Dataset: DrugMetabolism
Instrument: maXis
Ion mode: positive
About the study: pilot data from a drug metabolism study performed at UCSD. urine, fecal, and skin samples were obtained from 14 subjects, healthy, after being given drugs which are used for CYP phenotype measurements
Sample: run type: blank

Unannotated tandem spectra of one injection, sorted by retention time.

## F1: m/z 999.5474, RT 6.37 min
337.104: 1.00
338.104: 0.19
686.443: 0.14
685.440: 0.14
339.106: 0.05
157.123: 0.04
121.026: 0.04
621.065: 0.04
933.068: 0.03
494.371: 0.03
955.903: 0.03
897.303: 0.03
503.525: 0.03
334.947: 0.03
349.267: 0.03
364.800: 0.03
450.976: 0.03
149.063: 0.02
447.121: 0.02
676.018: 0.02
311.742: 0.02
337.201: 0.02

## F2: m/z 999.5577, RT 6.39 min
337.104: 1.00
338.108: 0.25
686.437: 0.20
685.435: 0.18
320.236: 0.09
999.547: 0.06
423.148: 0.05
195.143: 0.05
335.180: 0.05
687.464: 0.05
83.088: 0.04
218.186: 0.04
336.337: 0.04
338.151: 0.04
573.511: 0.04
337.054: 0.04
726.444: 0.04
317.871: 0.03
339.110: 0.03
761.098: 0.03
336.719: 0.03
437.029: 0.03

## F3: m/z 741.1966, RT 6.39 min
299.064: 1.00
503.106: 0.99
429.090: 0.68
430.094: 0.34
239.092: 0.33
149.043: 0.32
301.059: 0.30
355.072: 0.30
359.024: 0.28
300.060: 0.28
431.091: 0.28
415.035: 0.26
504.111: 0.25
281.055: 0.21
506.120: 0.19
361.027: 0.18
150.044: 0.17
223.061: 0.14
225.041: 0.14
360.022: 0.14
432.079: 0.14
505.097: 0.13

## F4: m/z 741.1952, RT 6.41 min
299.061: 1.00
503.109: 0.90
429.089: 0.54
359.028: 0.45
239.098: 0.41
504.106: 0.38
355.070: 0.33
300.064: 0.32
281.051: 0.30
505.107: 0.26
430.092: 0.17
301.056: 0.17
415.034: 0.17
356.063: 0.16
431.088: 0.16
149.042: 0.16
416.037: 0.15
295.107: 0.15
147.063: 0.15
360.032: 0.13
357.067: 0.11
167.056: 0.11

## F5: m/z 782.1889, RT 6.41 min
782.188: 1.00
371.096: 0.40
285.014: 0.20
663.449: 0.20
356.063: 0.19
204.156: 0.18
299.058: 0.17
357.069: 0.17
608.390: 0.17
287.005: 0.14
233.177: 0.13
431.091: 0.13
124.084: 0.11
341.011: 0.11
223.065: 0.11
373.084: 0.11
391.659: 0.10
306.208: 0.10
697.222: 0.10
301.069: 0.09
355.063: 0.09
358.068: 0.09

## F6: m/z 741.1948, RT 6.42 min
299.061: 1.00
503.107: 0.65
429.086: 0.43
281.051: 0.37
504.107: 0.29
359.030: 0.27
300.062: 0.20
355.073: 0.20
239.097: 0.19
505.105: 0.19
431.086: 0.19
360.030: 0.17
301.063: 0.16
415.030: 0.16
175.129: 0.15
295.099: 0.12
341.018: 0.12
240.096: 0.11
149.042: 0.10
167.051: 0.09
430.089: 0.09
221.086: 0.09

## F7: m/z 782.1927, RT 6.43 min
782.184: 1.00
355.077: 0.30
356.070: 0.30
224.066: 0.27
124.087: 0.23
371.148: 0.20
392.119: 0.20
223.060: 0.18
373.097: 0.18
299.064: 0.17
261.129: 0.16
506.110: 0.16
663.472: 0.15
448.090: 0.14
733.928: 0.14
321.245: 0.13
646.466: 0.13
664.489: 0.13
149.093: 0.13
175.121: 0.13
685.474: 0.13
762.464: 0.13

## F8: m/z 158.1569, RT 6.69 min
102.084: 1.00
115.965: 0.90
147.955: 0.68
133.971: 0.35
117.953: 0.33
102.936: 0.32
140.101: 0.32

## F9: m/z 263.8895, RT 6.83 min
262.136: 1.00
203.873: 0.14
233.867: 0.14
253.905: 0.12
217.165: 0.12
211.882: 0.11
219.948: 0.11
239.879: 0.10
261.117: 0.09
148.957: 0.08
233.907: 0.08
209.874: 0.07
235.881: 0.07
252.904: 0.07
207.100: 0.07
241.961: 0.07
261.892: 0.07
236.892: 0.07
245.890: 0.07
233.011: 0.06
236.236: 0.06
237.888: 0.06

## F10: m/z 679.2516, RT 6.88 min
365.138: 1.00
337.106: 0.39
366.135: 0.36
338.105: 0.14
366.173: 0.09
677.440: 0.09
115.960: 0.08
131.970: 0.08
291.208: 0.07
660.498: 0.07
200.092: 0.07
367.140: 0.06
515.517: 0.06
607.491: 0.06
341.168: 0.06
642.911: 0.06
578.013: 0.06
508.192: 0.06
621.381: 0.06
247.030: 0.05
275.080: 0.05
338.830: 0.05

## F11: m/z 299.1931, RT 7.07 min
253.178: 1.00
207.097: 0.92
137.974: 0.87
254.175: 0.82
297.250: 0.67
281.913: 0.62
203.017: 0.59
166.130: 0.56
99.035: 0.51
234.916: 0.51
143.965: 0.46
215.099: 0.44
263.148: 0.44
189.158: 0.41

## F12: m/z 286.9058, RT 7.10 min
263.889: 1.00
261.895: 0.51
235.896: 0.43
233.900: 0.40
245.877: 0.37
279.904: 0.37
262.892: 0.26
264.889: 0.23
244.887: 0.22
217.884: 0.22
243.882: 0.22
234.901: 0.21
281.889: 0.19
150.951: 0.18
222.866: 0.14
238.877: 0.13
230.864: 0.12
251.923: 0.11
232.859: 0.11
253.897: 0.10
261.948: 0.10
282.899: 0.10

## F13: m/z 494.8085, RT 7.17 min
489.806: 1.00
381.800: 0.42
336.799: 0.31
471.799: 0.28
363.786: 0.27
426.801: 0.19
105.030: 0.17
469.791: 0.13
444.812: 0.10
289.791: 0.09
490.815: 0.09
181.140: 0.09
453.777: 0.08
294.787: 0.07
319.797: 0.07
328.362: 0.07
304.785: 0.07
195.068: 0.07
223.098: 0.07
276.929: 0.07
334.774: 0.07
316.790: 0.07

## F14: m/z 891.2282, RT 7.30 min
355.068: 1.00
281.050: 0.38
356.068: 0.33
429.079: 0.24
239.095: 0.23
299.058: 0.19
431.088: 0.19
301.066: 0.16
207.034: 0.16
285.003: 0.15
299.076: 0.13
416.035: 0.13
357.067: 0.12
225.036: 0.12
355.111: 0.11
240.097: 0.10
300.057: 0.10
359.025: 0.09
834.012: 0.09
853.217: 0.09
341.005: 0.09
369.120: 0.09

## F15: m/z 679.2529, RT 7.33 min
365.134: 1.00
337.102: 0.43
366.129: 0.18
210.135: 0.10
383.157: 0.09
268.006: 0.08
119.950: 0.08
286.888: 0.08
156.990: 0.08
111.077: 0.07
112.046: 0.07
319.050: 0.07
331.841: 0.06
338.063: 0.06
504.081: 0.06
579.004: 0.06
659.526: 0.06
347.089: 0.06
137.850: 0.05
531.780: 0.05
626.870: 0.05
677.434: 0.05

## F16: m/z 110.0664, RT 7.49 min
110.067: 1.00
87.997: 0.03

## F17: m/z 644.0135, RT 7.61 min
644.009: 1.00
622.026: 0.12
590.321: 0.09
631.998: 0.09
601.028: 0.09
603.789: 0.09
263.157: 0.08
525.792: 0.08
583.630: 0.08
316.373: 0.08
384.701: 0.08
579.761: 0.08
206.885: 0.07
565.037: 0.07
516.220: 0.07
402.775: 0.07
538.900: 0.07
534.688: 0.06
541.659: 0.06
557.163: 0.06
238.993: 0.06
514.205: 0.06

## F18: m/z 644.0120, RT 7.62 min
644.008: 1.00
575.067: 0.14
636.592: 0.12
553.026: 0.10
557.691: 0.10
603.324: 0.10
597.132: 0.09
494.220: 0.09
586.524: 0.08
635.025: 0.08
622.027: 0.08
110.066: 0.08
192.923: 0.08
197.009: 0.08
339.714: 0.08
469.698: 0.08
140.083: 0.07
576.187: 0.07
248.913: 0.07
527.735: 0.07
565.225: 0.07
576.240: 0.07

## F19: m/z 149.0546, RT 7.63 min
149.054: 1.00
105.029: 0.14
128.963: 0.10
131.992: 0.09
137.980: 0.08
123.963: 0.07
130.965: 0.06
146.064: 0.06
116.964: 0.06
122.026: 0.05
131.922: 0.04
